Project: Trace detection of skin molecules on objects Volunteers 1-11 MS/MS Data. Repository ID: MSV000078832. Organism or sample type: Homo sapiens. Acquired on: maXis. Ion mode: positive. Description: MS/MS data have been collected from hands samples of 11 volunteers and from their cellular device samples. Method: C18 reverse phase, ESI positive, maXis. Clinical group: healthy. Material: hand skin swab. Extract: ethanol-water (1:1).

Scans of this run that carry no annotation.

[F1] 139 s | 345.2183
mz = [104.057, 153.061, 185.081, 215.123, 262.143, 270.867, 312.186, 325.119, 327.205, 333.024];
intensity = [38, 34, 100, 32, 30, 32, 37, 33, 39, 34];

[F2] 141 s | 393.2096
mz = [187.112, 240.105, 281.057, 285.190, 365.060, 374.442, 383.139, 391.158, 391.228, 393.209];
intensity = [15, 13, 13, 13, 12, 16, 11, 12, 12, 100];

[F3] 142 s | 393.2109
mz = [133.048, 215.059, 251.004, 301.698, 303.154, 338.860, 339.805, 354.213, 374.045, 393.209];
intensity = [10, 9, 11, 10, 10, 10, 16, 10, 9, 100];

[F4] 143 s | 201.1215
mz = [98.000, 107.081, 131.995, 135.054, 138.087, 140.109, 158.109, 176.977, 183.032, 188.977];
intensity = [55, 47, 49, 46, 46, 100, 50, 44, 49, 45];

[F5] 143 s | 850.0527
mz = [254.009, 299.939, 482.980, 546.200, 547.018, 563.970, 641.255, 798.819, 808.002, 808.983];
intensity = [26, 26, 26, 29, 32, 29, 26, 30, 100, 45];

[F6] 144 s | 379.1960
mz = [125.989, 161.987, 169.043, 169.978, 200.168, 217.082, 267.145, 370.193, 377.141, 379.195];
intensity = [47, 38, 56, 37, 38, 40, 37, 50, 67, 100];

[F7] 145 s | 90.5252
mz = [79.018, 88.025, 88.888, 88.946];
intensity = [100, 50, 12, 14];

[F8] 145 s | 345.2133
mz = [185.080, 200.139, 214.114, 215.105, 247.155, 260.083, 283.203, 327.198, 328.186, 329.224];
intensity = [76, 39, 35, 27, 27, 32, 35, 100, 41, 30];

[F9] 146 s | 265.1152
mz = [88.040, 124.035, 166.060, 173.112, 189.035, 204.138, 222.172, 241.120, 263.126, 265.115];
intensity = [23, 21, 22, 25, 20, 21, 21, 27, 21, 100];

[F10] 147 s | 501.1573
mz = [203.868, 349.133, 386.092, 388.131, 433.703, 446.954, 475.136, 493.139, 495.876, 501.159];
intensity = [10, 17, 12, 11, 10, 10, 11, 10, 10, 100];

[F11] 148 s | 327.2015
mz = [132.105, 133.084, 177.113, 189.081, 191.009, 244.044, 268.066, 309.094, 325.167, 327.198];
intensity = [34, 66, 32, 37, 32, 37, 32, 39, 49, 100];

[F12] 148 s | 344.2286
mz = [89.056, 107.083, 127.090, 133.083, 165.059, 211.066, 214.118, 261.120, 274.167, 327.203];
intensity = [39, 19, 28, 26, 17, 19, 47, 18, 18, 100];

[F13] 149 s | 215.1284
mz = [118.997, 121.069, 153.086, 173.091, 194.116, 198.051, 198.147, 200.151, 203.144, 206.029];
intensity = [84, 61, 72, 64, 100, 86, 62, 100, 94, 62];

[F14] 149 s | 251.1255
mz = [121.047, 121.102, 139.108, 141.057, 180.941, 191.020, 217.117, 219.031, 233.133, 251.128];
intensity = [21, 20, 19, 19, 18, 17, 19, 19, 19, 100];

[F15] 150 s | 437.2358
mz = [147.080, 167.073, 181.040, 184.131, 219.020, 279.155, 389.106, 412.238, 435.237, 437.233];
intensity = [10, 10, 10, 13, 10, 11, 12, 15, 11, 100];

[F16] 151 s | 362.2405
mz = [201.086, 213.157, 227.108, 243.141, 265.043, 285.156, 301.170, 355.074, 355.157, 362.240];
intensity = [6, 8, 7, 7, 6, 8, 7, 7, 6, 100];

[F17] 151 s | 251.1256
mz = [95.094, 107.087, 139.049, 169.118, 193.109, 197.048, 209.953, 230.025, 233.115, 251.126];
intensity = [15, 17, 15, 22, 15, 17, 13, 17, 20, 100];

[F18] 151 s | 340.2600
mz = [93.947, 210.149, 218.149, 227.177, 264.144, 281.145, 302.085, 322.253, 323.254, 340.259];
intensity = [32, 30, 33, 47, 39, 30, 30, 82, 30, 100];

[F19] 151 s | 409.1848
mz = [127.085, 145.106, 233.048, 239.111, 250.116, 338.878, 349.179, 406.877, 407.185, 409.183];
intensity = [29, 30, 29, 28, 31, 28, 38, 32, 100, 61];

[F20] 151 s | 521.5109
mz = [127.043, 251.122, 297.930, 333.056, 334.012, 439.776, 498.492, 507.511, 513.277, 519.872];
intensity = [48, 47, 58, 48, 54, 49, 91, 100, 64, 52];

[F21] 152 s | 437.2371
mz = [139.038, 169.041, 181.051, 235.126, 239.085, 250.119, 253.160, 386.119, 405.486, 437.239];
intensity = [10, 10, 11, 13, 11, 11, 10, 11, 12, 100];

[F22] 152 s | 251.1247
mz = [128.056, 175.106, 194.954, 198.057, 207.152, 217.032, 230.106, 235.099, 243.135, 251.127];
intensity = [13, 13, 15, 14, 13, 17, 18, 13, 16, 100];

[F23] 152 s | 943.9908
mz = [138.054, 247.111, 468.440, 544.161, 595.038, 817.636, 820.151, 882.530, 941.932, 943.990];
intensity = [16, 16, 19, 17, 16, 17, 20, 22, 23, 100];

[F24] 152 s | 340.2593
mz = [131.087, 183.067, 186.088, 209.168, 219.085, 227.179, 233.072, 322.252, 322.284, 340.256];
intensity = [20, 20, 19, 27, 22, 47, 22, 28, 36, 100];

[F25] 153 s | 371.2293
mz = [90.063, 109.039, 133.086, 175.054, 179.143, 227.135, 326.164, 351.661, 369.195, 369.226];
intensity = [84, 71, 86, 78, 71, 76, 75, 86, 95, 100];

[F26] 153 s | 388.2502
mz = [154.057, 166.129, 207.138, 242.156, 331.179, 363.000, 364.927, 371.230, 381.991, 388.252];
intensity = [44, 43, 94, 48, 42, 51, 51, 100, 49, 51];

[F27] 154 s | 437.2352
mz = [187.106, 215.152, 217.087, 219.244, 243.129, 261.114, 402.081, 425.401, 434.718, 437.236];
intensity = [7, 9, 8, 9, 7, 9, 7, 8, 9, 100];

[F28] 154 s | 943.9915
mz = [486.080, 488.125, 579.720, 633.132, 682.548, 749.970, 913.846, 940.633, 942.396, 943.993];
intensity = [15, 16, 16, 18, 15, 19, 16, 24, 16, 100];

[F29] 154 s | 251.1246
mz = [86.097, 190.048, 199.038, 207.055, 216.063, 221.156, 234.946, 238.779, 247.043, 251.123];
intensity = [28, 28, 28, 29, 36, 39, 34, 39, 28, 100];

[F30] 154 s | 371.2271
mz = [89.058, 130.049, 131.080, 133.085, 135.100, 171.152, 280.124, 288.166, 365.208, 371.225];
intensity = [19, 18, 18, 21, 18, 20, 20, 18, 21, 100];

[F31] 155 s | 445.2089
mz = [148.066, 171.083, 247.135, 265.144, 347.107, 358.105, 366.171, 413.232, 429.114, 436.404];
intensity = [25, 28, 34, 100, 29, 24, 28, 26, 26, 30];

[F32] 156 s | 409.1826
mz = [148.099, 242.193, 260.202, 303.144, 343.164, 388.209, 388.895, 395.876, 407.189, 409.181];
intensity = [24, 23, 23, 21, 23, 20, 24, 24, 100, 75];

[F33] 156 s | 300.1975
mz = [115.039, 120.082, 181.083, 184.169, 229.039, 239.292, 250.150, 268.076, 275.262, 276.120];
intensity = [75, 75, 86, 97, 88, 88, 81, 81, 86, 100];

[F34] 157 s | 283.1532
mz = [182.059, 202.108, 227.072, 251.089, 262.147, 265.139, 268.089, 269.077, 281.138, 283.151];
intensity = [28, 22, 24, 64, 23, 39, 23, 22, 48, 100];

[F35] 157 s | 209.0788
mz = [105.065, 127.085, 130.044, 141.996, 149.057, 162.075, 172.061, 181.140, 184.966, 209.083];
intensity = [76, 59, 66, 41, 57, 44, 74, 47, 60, 100];

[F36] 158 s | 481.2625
mz = [240.750, 268.082, 273.075, 298.116, 317.156, 416.156, 428.146, 475.556, 479.319, 481.262];
intensity = [9, 9, 9, 9, 10, 9, 11, 10, 13, 100];

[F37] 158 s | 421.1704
mz = [163.064, 189.081, 190.023, 223.077, 234.121, 258.047, 295.160, 371.139, 418.700, 421.170];
intensity = [41, 39, 49, 38, 45, 39, 42, 40, 42, 100];

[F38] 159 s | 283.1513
mz = [85.105, 97.100, 159.076, 195.068, 198.086, 225.080, 265.098, 265.141, 271.106, 283.154];
intensity = [20, 20, 26, 21, 19, 19, 19, 21, 22, 100];

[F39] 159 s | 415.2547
mz = [89.058, 133.084, 177.122, 203.110, 216.126, 239.154, 311.192, 372.185, 404.154, 413.455];
intensity = [81, 100, 64, 60, 77, 52, 61, 54, 57, 71];

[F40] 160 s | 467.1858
mz = [191.039, 211.139, 249.160, 252.129, 268.033, 381.121, 461.458, 462.176, 465.202, 467.183];
intensity = [23, 18, 18, 17, 17, 18, 21, 18, 53, 100];

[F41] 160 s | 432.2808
mz = [203.073, 297.179, 371.687, 380.659, 385.074, 408.491, 415.250, 423.897, 430.326, 432.282];
intensity = [45, 45, 47, 60, 50, 54, 100, 53, 49, 75];

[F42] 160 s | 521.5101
mz = [222.127, 295.183, 298.081, 327.119, 339.105, 403.031, 424.667, 498.487, 501.258, 519.246];
intensity = [44, 46, 50, 45, 42, 48, 42, 100, 42, 42];

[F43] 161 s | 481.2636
mz = [141.024, 174.037, 254.098, 300.200, 310.196, 347.211, 469.258, 479.278, 479.315, 481.261];
intensity = [6, 7, 6, 6, 6, 7, 6, 7, 9, 100];

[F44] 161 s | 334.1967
mz = [160.132, 161.140, 167.096, 189.114, 205.102, 208.167, 215.125, 247.162, 271.057, 316.191];
intensity = [100, 35, 33, 34, 31, 36, 85, 55, 30, 32];

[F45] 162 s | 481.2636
mz = [170.957, 265.931, 315.125, 374.187, 418.436, 426.173, 455.415, 468.719, 478.214, 481.262];
intensity = [5, 5, 5, 5, 5, 5, 5, 5, 5, 100];

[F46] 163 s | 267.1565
mz = [85.107, 94.892, 98.981, 178.133, 202.018, 231.121, 246.018, 249.114, 250.115, 267.157];
intensity = [19, 17, 19, 21, 18, 16, 19, 18, 20, 100];

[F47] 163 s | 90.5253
mz = [79.017, 79.520, 79.573, 88.025];
intensity = [23, 35, 8, 100];

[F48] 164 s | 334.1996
mz = [86.095, 160.133, 173.125, 215.127, 222.038, 227.093, 311.968, 321.109, 332.167, 334.199];
intensity = [32, 100, 20, 57, 17, 18, 17, 23, 18, 48];

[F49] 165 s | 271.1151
mz = [139.052, 159.963, 174.988, 215.050, 217.117, 228.212, 237.140, 254.098, 263.117, 271.114];
intensity = [21, 20, 19, 16, 20, 17, 17, 17, 16, 100];

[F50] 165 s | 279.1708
mz = [86.100, 120.079, 121.084, 127.117, 166.084, 171.126, 231.060, 259.103, 261.821, 279.169];
intensity = [43, 100, 64, 23, 58, 40, 28, 24, 26, 24];

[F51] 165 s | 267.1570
mz = [137.128, 158.074, 159.079, 171.081, 199.072, 221.116, 249.113, 250.118, 257.109, 267.156];
intensity = [23, 21, 36, 34, 23, 30, 83, 27, 25, 100];

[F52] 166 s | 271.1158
mz = [105.071, 114.093, 178.085, 206.003, 212.920, 229.012, 240.105, 241.114, 247.027, 271.112];
intensity = [27, 28, 35, 31, 28, 41, 32, 30, 28, 100];

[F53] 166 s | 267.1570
mz = [86.099, 131.084, 132.991, 141.090, 171.090, 214.030, 231.128, 240.259, 249.112, 267.158];
intensity = [15, 15, 15, 15, 17, 19, 16, 16, 100, 72];

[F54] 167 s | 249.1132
mz = [105.071, 110.098, 111.079, 117.093, 157.085, 188.076, 191.108, 204.067, 212.827, 231.080];
intensity = [26, 26, 29, 31, 56, 27, 100, 28, 27, 31];

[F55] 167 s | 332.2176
mz = [167.075, 173.128, 181.083, 201.120, 211.064, 219.076, 219.132, 229.148, 258.159, 320.096];
intensity = [38, 94, 36, 100, 37, 37, 46, 43, 39, 67];

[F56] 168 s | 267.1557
mz = [115.059, 131.085, 159.081, 167.091, 187.074, 189.097, 219.105, 249.113, 250.121, 267.159];
intensity = [17, 30, 20, 16, 17, 17, 22, 73, 50, 100];

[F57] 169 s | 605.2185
mz = [154.121, 233.139, 287.120, 291.100, 297.141, 315.109, 428.673, 455.122, 564.747, 605.220];
intensity = [7, 7, 7, 7, 10, 8, 8, 7, 9, 100];

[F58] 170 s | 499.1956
mz = [155.145, 327.098, 337.145, 418.021, 421.243, 436.869, 486.540, 496.229, 497.244, 499.192];
intensity = [13, 15, 15, 14, 13, 14, 13, 14, 38, 100];

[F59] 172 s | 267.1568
mz = [98.981, 115.074, 129.071, 171.077, 173.062, 187.070, 205.085, 249.112, 249.139, 267.153];
intensity = [17, 18, 20, 17, 17, 20, 17, 100, 17, 39];

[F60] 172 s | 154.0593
mz = [125.060, 142.013, 154.058];
intensity = [22, 13, 100];
